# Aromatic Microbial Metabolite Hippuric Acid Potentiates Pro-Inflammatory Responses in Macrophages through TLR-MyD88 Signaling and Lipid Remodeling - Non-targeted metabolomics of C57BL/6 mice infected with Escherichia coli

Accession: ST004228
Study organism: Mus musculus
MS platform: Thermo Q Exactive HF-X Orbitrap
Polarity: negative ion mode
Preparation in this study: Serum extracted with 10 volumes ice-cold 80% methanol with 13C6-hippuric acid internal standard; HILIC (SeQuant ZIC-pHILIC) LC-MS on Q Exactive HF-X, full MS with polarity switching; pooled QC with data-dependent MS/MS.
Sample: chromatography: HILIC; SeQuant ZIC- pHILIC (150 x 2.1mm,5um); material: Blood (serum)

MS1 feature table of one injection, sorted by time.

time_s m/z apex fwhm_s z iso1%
981 84.0091 2.2e6 8 - -
981 200.9420 5.8e5 15 - -
981 401.8509 5.1e5 8 - -
981 442.8238 3.8e5 7 - -
981 462.8203 3.1e5 6 - -
981 468.8055 2.8e5 7 - -
981 495.8062 2.7e5 7 - -
981 409.8380 2.5e5 8 - -
981 140.9397 2.4e5 15 - -
981 172.9580 2.2e5 15 - -
981 568.7848 2.1e5 6 - -
981 244.9318 1.8e5 15 - -
981 636.7586 1.8e5 5 - -
981 184.9295 1.8e5 12 - -
981 574.7700 1.7e5 8 - -
981 396.8451 1.6e5 7 - -
981 658.7528 1.6e5 5 - -
981 578.7735 1.5e5 9 - -
981 469.8241 1.4e5 6 - -
981 537.7974 1.3e5 5 - -
981 715.7221 1.1e5 5 - -
982 78.9591 8.8e5 12 - -
982 380.8516 3.7e5 14 - -
982 424.8294 3.4e5 7 - -
982 446.8236 3.2e5 12 - -
982 450.8109 2.6e5 6 - -
982 552.7883 2.5e5 9 - -
982 538.7809 2.5e5 9 - -
982 486.8159 2.2e5 11 - -
982 644.7459 2.1e5 6 - -
982 389.8417 2.0e5 7 - -
982 609.7581 1.9e5 5 - -
982 407.8362 1.9e5 7 - -
982 503.7932 1.8e5 6 - -
982 521.7880 1.6e5 6 - -
982 371.8469 1.6e5 7 - -
982 415.8235 1.4e5 6 - -
982 488.8017 1.3e5 5 - -
982 476.7927 1.3e5 6 - -
982 617.7452 1.1e5 6 - -
982 318.8769 9.5e4 23 - -
983 116.9286 1.3e6 21 - -
983 432.8162 8.4e5 9 - -
983 472.8089 3.2e5 10 - -
983 417.8250 2.3e5 7 - -
983 511.7802 2.2e5 6 - -
983 458.7982 2.2e5 8 - -
983 470.8073 2.1e5 6 - -
983 590.7445 1.6e5 7 - -
983 496.7891 1.5e5 5 - -
983 568.7623 1.4e5 10 - -
983 529.7746 1.4e5 5 - -
983 532.7724 1.1e5 11 - -
983 397.8288 1.1e5 7 - -
983 368.8425 1.0e5 8 - -
983 549.7716 1.0e5 6 - -
983 537.7615 1.0e5 5 - -
984 326.8518 8.0e5 14 - -
984 366.8443 6.6e5 10 - -
984 340.8590 3.3e5 15 - -
984 314.8799 1.9e5 12 - -
984 502.7902 1.7e5 9 - -
984 519.7673 1.7e5 6 - -
984 554.7551 1.7e5 7 - -
984 425.8123 1.5e5 5 - -
984 262.8781 1.5e5 15 - -
984 304.8698 1.3e5 16 - -
984 527.7541 1.1e5 5 - -
984 516.7982 1.1e5 8 - -
984 434.8144 1.0e5 9 - -
984 690.7009 9.9e4 5 - -
985 72.9698 1.6e6 16 - -
985 274.8873 6.5e5 29 - -
985 448.7904 4.6e5 8 - -
985 382.8185 3.6e5 12 - -
985 462.7978 3.0e5 10 - -
985 484.7795 2.0e5 8 - -
985 488.7828 1.7e5 8 - -
985 584.7363 1.7e5 8 - -
985 440.8033 1.6e5 5 - -
985 328.8500 1.5e5 10 - -
985 74.9679 1.5e5 14 - -
985 423.8105 1.3e5 6 - -
985 492.7665 1.3e5 6 - -
985 594.7477 1.3e5 6 - -
985 606.7188 1.1e5 7 - -
985 553.7359 9.7e4 5 - -
986 73.0295 2.5e6 7 - -
986 139.9756 1.7e6 10 - -
986 220.8874 1.7e6 15 - -
986 95.9858 1.1e6 16 - -
986 89.0244 1.0e6 48 - -
986 260.8799 1.0e6 16 - -
986 396.8256 3.6e5 17 - -
986 500.7537 1.8e5 10 - -
986 431.7974 1.6e5 5 - -
986 466.7848 1.5e5 7 - -
986 504.7566 1.3e5 9 - -
986 570.7291 1.1e5 7 - -
986 141.9737 1.1e5 15 - -
986 518.7639 1.0e5 11 - -
986 548.7470 9.8e4 7 - -
986 622.6931 9.0e4 7 - -
987 121.0295 4.2e6 11 - -
987 198.9054 4.6e5 11 - -
987 174.9523 3.1e5 19 - -
987 478.7716 2.5e5 12 - -
987 222.8855 2.2e5 15 - -
987 344.8240 1.3e5 9 - -
987 117.9629 1.1e5 11 - -
989 118.9577 5.9e5 15 - -
989 342.8257 4.8e5 11 - -
989 154.9156 3.1e5 12 - -
989 464.7642 2.2e5 10 - -
989 600.7106 1.3e5 7 - -
989 119.0017 9.8e4 15 - -
989 414.7662 9.2e4 6 - -
990 84.0091 2.4e6 36 - -
990 234.8947 7.3e5 26 - -
990 276.8538 4.1e5 11 - -
990 358.7998 2.4e5 10 - -
990 372.8069 2.3e5 12 - -
990 494.7458 1.8e5 9 - -
990 252.9053 1.6e5 26 - -
990 320.8437 1.5e5 11 - -
990 260.9058 1.2e5 14 - -
990 238.8595 1.1e5 11 - -
990 516.7274 1.1e5 9 - -
990 616.6843 9.2e4 9 - -
991 212.9128 3.5e6 14 1 1
991 236.8613 5.5e5 10 - -
991 412.7996 3.0e5 12 - -
991 398.7923 2.3e5 10 - -
991 312.8692 2.1e5 14 - -
991 334.8510 1.7e5 15 - -
991 428.7735 1.5e5 9 - -
991 330.8537 1.2e5 16 - -
991 480.7383 1.1e5 9 - -
991 350.8250 1.0e5 10 - -
992 290.8612 5.3e5 14 - -
992 250.8687 3.4e5 14 - -
992 486.7709 2.0e5 11 - -
992 464.7886 1.3e5 10 - -
992 306.8352 1.3e5 11 - -
992 292.8595 9.8e4 14 - -
992 524.7270 8.9e4 11 - -
993 73.0295 2.5e6 7 - -
993 356.8331 3.3e5 16 - -
993 296.8950 2.5e5 25 - -
994 115.0764 4.6e6 3 - -
994 492.7788 2.3e5 17 - -
994 684.7178 1.3e5 12 - -
994 440.8275 1.2e5 12 - -
995 86.9747 2.0e6 32 - -
995 448.8149 4.5e5 14 - -
995 470.7969 3.3e5 15 - -
995 508.7526 1.8e5 12 - -
996 115.0765 4.7e6 10 - -
996 426.8328 2.1e5 14 - -
998 101.0607 4.8e6 5 - -
998 388.8769 3.5e5 16 - -
998 624.7799 1.3e5 11 - -
998 451.8186 1.2e5 10 - -
999 73.0295 2.6e6 11 - -
999 410.8588 7.3e5 17 - -
999 668.7439 2.0e5 11 - -
999 646.7620 1.7e5 12 - -
1000 219.1756 4.0e6 14 - -
1000 129.0921 2.6e6 19 - -
1000 116.9285 1.8e6 9 - -
1000 234.9236 1.2e6 6 - -
1000 93.0013 1.0e6 6 - -
1000 432.8408 7.5e5 15 - -
1000 564.8416 1.5e5 11 - -
1001 143.1077 4.9e6 19 - -
1001 586.8236 3.5e5 12 - -
1001 454.8229 3.2e5 12 - -
1001 630.7880 2.6e5 12 - -
1001 652.7702 2.1e5 9 - -
1001 476.8048 1.4e5 12 - -
1001 298.9058 1.2e5 25 - -
1002 89.0244 1.2e6 14 - -
1002 78.9591 1.1e6 15 - -
1002 94.9930 3.4e5 10 - -
1002 608.8059 3.3e5 11 - -
1002 118.9182 2.4e5 92 - -
1002 424.8540 1.7e5 9 - -
1002 174.9749 1.6e5 11 - -
1002 174.9437 1.3e5 9 - -
1003 86.9747 1.9e6 10 - -
1003 174.9373 1.6e5 17 - -
1003 435.8448 9.7e4 10 - -
1004 93.0013 1.1e6 14 - -
1006 116.9285 2.1e6 6 - -
1006 614.8136 3.0e5 32 - -
1006 460.8308 1.1e5 19 - -
1007 234.9236 1.8e6 7 - -
1007 280.9210 2.0e5 42 - -
1007 516.8267 1.0e5 17 - -
1009 138.0196 5.7e6 8 - -
